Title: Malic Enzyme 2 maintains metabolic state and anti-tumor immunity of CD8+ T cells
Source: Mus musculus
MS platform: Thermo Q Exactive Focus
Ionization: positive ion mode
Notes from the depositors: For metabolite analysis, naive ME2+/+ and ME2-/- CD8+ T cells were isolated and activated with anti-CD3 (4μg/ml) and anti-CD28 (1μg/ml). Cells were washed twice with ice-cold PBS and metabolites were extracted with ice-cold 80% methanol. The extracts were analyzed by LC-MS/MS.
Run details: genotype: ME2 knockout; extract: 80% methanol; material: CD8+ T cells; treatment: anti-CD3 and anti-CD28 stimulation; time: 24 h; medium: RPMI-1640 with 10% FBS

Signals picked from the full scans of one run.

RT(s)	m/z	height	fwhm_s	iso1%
1035	203.150	1.5e6	12	9
1044	254.975	1.9e5	25	-
1044	222.914	1.2e5	220	-
1045	281.048	6.7e5	28	-
1046	359.125	2.1e5	34	-
1046	297.022	1.4e5	24	-
1047	239.001	1.1e6	23	-
1047	161.024	4.1e5	24	-
1047	263.038	1.7e5	26	-
1053	149.023	1.8e6	130	-
1053	175.112	1.7e5	18	-
1054	175.114	5.2e5	5	-
1054	282.973	2.4e5	182	-
1054	175.152	1.6e5	29	-
1054	846.293	1.3e5	81	-
1054	175.108	1.3e5	3	-
1055	219.083	1.2e6	14	8
1055	157.108	4.3e5	17	-
1055	175.087	2.4e5	19	-
1055	259.075	2.3e5	14	-
1055	175.110	1.3e5	5	-
1055	213.075	1.3e5	15	-
1055	180.074	1.3e5	12	-
1055	291.098	1.2e5	11	-
1055	176.116	1.3e6	18	-
1055	179.090	3.8e5	14	-
1055	317.060	2.1e5	14	-
1055	273.087	2.0e5	10	-
1055	339.042	1.5e5	13	-
1056	197.101	2.1e6	13	7
1056	371.213	1.8e5	7	-
1056	295.069	1.4e5	16	-
1056	127.098	1.2e5	9	-
1056	253.058	1.2e5	12	-
1057	149.023	1.8e6	6	-
1057	158.092	1.2e6	17	7
1057	130.098	7.7e5	17	-
1057	254.092	1.9e5	12	-
1058	171.149	1.3e6	140	-
1058	175.115	5.2e5	15	-
1058	847.293	1.4e5	25	67
1061	191.077	3.6e5	16	-
1061	167.048	2.7e5	292	-
1061	166.054	1.2e5	256	-
1062	98.975	2.3e6	51	-
1062	147.113	2.3e6	15	7
1062	130.086	9.5e5	16	7
1062	217.107	4.0e5	172	-
1062	169.095	3.4e5	15	-
1062	112.087	1.9e5	17	-
1063	158.165	1.8e6	50	-
1063	176.125	1.6e5	11	-
1063	245.081	1.4e5	16	-
1066	304.124	1.2e5	169	-
1072	166.052	2.2e5	302	-
1072	324.217	1.2e5	501	-
1076	189.135	2.4e5	16	-
1080	88.076	1.4e6	23	-
1081	198.971	1.4e5	363	-
1088	149.023	1.9e6	37	-
1090	183.061	1.9e5	301	-
1094	189.160	6.0e5	26	-
1095	367.182	1.2e5	17	-
1097	98.975	2.2e6	14	-
1097	72.081	2.0e6	89	-
1097	142.035	1.4e6	155	-
1098	88.076	1.3e6	14	-
1100	258.663	1.9e5	18	24
1100	238.963	1.2e5	113	-
1102	144.102	3.6e5	10	-
1102	338.163	1.5e5	260	-
1103	161.129	1.1e6	11	9
1105	149.023	2.0e6	8	-
1105	260.197	5.5e5	10	15
1109	214.647	1.3e5	15	-
1109	237.945	1.3e5	312	-
1112	149.023	1.9e6	15	-
1113	243.158	1.5e5	15	-
1122	163.039	1.3e6	151	-
1122	179.128	9.2e5	15	17
1123	98.975	2.1e6	5	-
1124	142.035	1.5e6	4	-
1128	98.975	2.0e6	7	-
1135	257.924	1.5e5	224	-
1138	217.107	4.0e5	34	-
1140	119.118	2.6e5	31	-
1142	218.186	1.8e5	173	-
1152	259.957	4.3e5	214	-
1152	143.036	2.5e5	307	-
1153	217.107	3.6e5	5	-
1153	175.144	1.8e5	26	-
1154	149.023	2.1e6	39	-
1155	185.128	1.3e5	19	-
1158	369.250	3.8e5	20	-
1158	217.107	3.8e5	5	-
1158	303.965	1.2e5	129	-
1159	163.039	1.6e6	34	-
1160	278.952	1.7e5	152	-
1161	149.023	2.0e6	8	-
1165	124.024	5.7e5	338	-
1166	195.977	7.6e5	247	-
1166	200.932	4.2e5	223	-
1168	217.107	3.9e5	10	-
1170	98.975	2.2e6	24	3
1170	163.039	1.8e6	13	-
1170	149.023	2.1e6	5	-
1170	142.035	1.6e6	47	-
1170	275.935	1.4e5	217	-
1173	72.081	1.5e6	4	-
1174	98.975	2.0e6	5	-
1175	217.107	4.2e5	8	-
1177	178.950	7.1e5	235	-
1179	163.039	1.9e6	7	-
1180	217.107	3.9e5	5	-
1181	98.975	2.0e6	19	-
1181	301.968	7.3e5	225	-
1183	321.913	1.8e5	96	-
1184	217.107	4.1e5	4	-
1188	98.071	1.7e5	5	-
1191	217.107	4.0e5	7	-
1193	297.022	2.3e5	395	-
1194	268.999	1.2e5	5	-
1195	98.071	2.3e5	4	-
1202	149.023	2.3e6	26	-
1202	163.039	2.3e6	26	-
1204	142.035	1.6e6	65	-
1209	144.032	3.1e5	319	-
1213	186.043	1.8e5	172	-
1216	149.023	2.4e6	27	-
1216	217.107	4.3e5	9	-
1217	274.975	1.2e5	139	-
1218	160.045	3.3e5	285	-
1220	98.975	2.1e6	37	-
1220	176.023	5.6e5	389	-
1227	217.107	4.7e5	8	-
1233	217.107	4.4e5	5	-
1239	149.023	2.5e6	11	-
1245	184.045	1.1e6	247	14
1246	158.996	9.0e5	362	-
1246	196.918	3.3e5	352	-
1247	146.918	1.3e5	187	-
1251	217.107	4.9e5	24	-
1252	218.034	6.4e5	370	-
1252	237.010	4.3e5	429	-
1252	195.018	2.8e5	280	-
1257	343.145	1.7e6	27	27
1258	685.283	4.8e5	26	29
1259	177.007	1.4e6	353	-
1264	202.056	4.5e5	221	-
1269	217.107	4.5e5	12	-
1271	161.029	2.8e5	116	14
1272	179.040	1.6e5	139	-
1274	237.028	2.2e5	291	-
1275	219.018	4.1e5	308	-
1277	217.107	4.7e5	14	-
1285	119.086	1.7e6	72	-
1285	217.107	4.5e5	5	-
1285	221.033	1.5e5	238	-
1289	88.076	1.4e6	193	-
1296	217.107	4.4e5	11	-
1299	73.076	2.1e5	5	-
1300	127.087	1.2e5	333	-
1302	217.107	4.4e5	4	-
1307	98.975	1.3e6	197	-
1308	158.012	2.4e6	195	-
1310	217.107	4.7e5	16	-
1313	73.076	1.8e5	8	-
1314	245.175	2.5e5	407	-
1314	177.055	2.5e5	358	-
1324	161.029	2.1e5	15	-
1324	220.991	1.6e5	240	-
1327	254.975	4.2e5	399	-
1327	283.045	1.3e5	236	-
1335	219.000	1.3e5	291	-
1336	98.071	6.3e5	9	-
1336	73.076	2.6e5	6	-
1339	135.080	2.4e6	121	-
1339	114.091	1.5e6	321	-
1339	217.107	4.5e5	21	-
1342	119.086	2.0e6	57	-
1342	240.005	1.9e5	219	-
1343	88.076	1.5e6	56	-
1345	217.107	4.7e5	5	-
1348	263.038	2.8e5	411	-
1350	217.107	4.3e5	5	-
1356	119.085	2.0e6	8	-
1356	88.076	1.4e6	14	-
1356	97.040	1.4e5	287	-
1359	217.107	4.3e5	12	-
1364	73.076	1.8e5	8	-
1366	114.091	1.4e6	14	-
1366	217.107	4.4e5	5	-
1366	463.146	1.7e5	259	-
1371	217.107	4.7e5	5	-
1373	611.185	1.2e5	588	-
1373	136.076	1.2e5	172	-
1374	462.147	5.0e5	280	-
1374	135.102	1.4e5	301	-
1376	171.102	1.4e5	330	-
1378	282.048	1.9e5	260	-
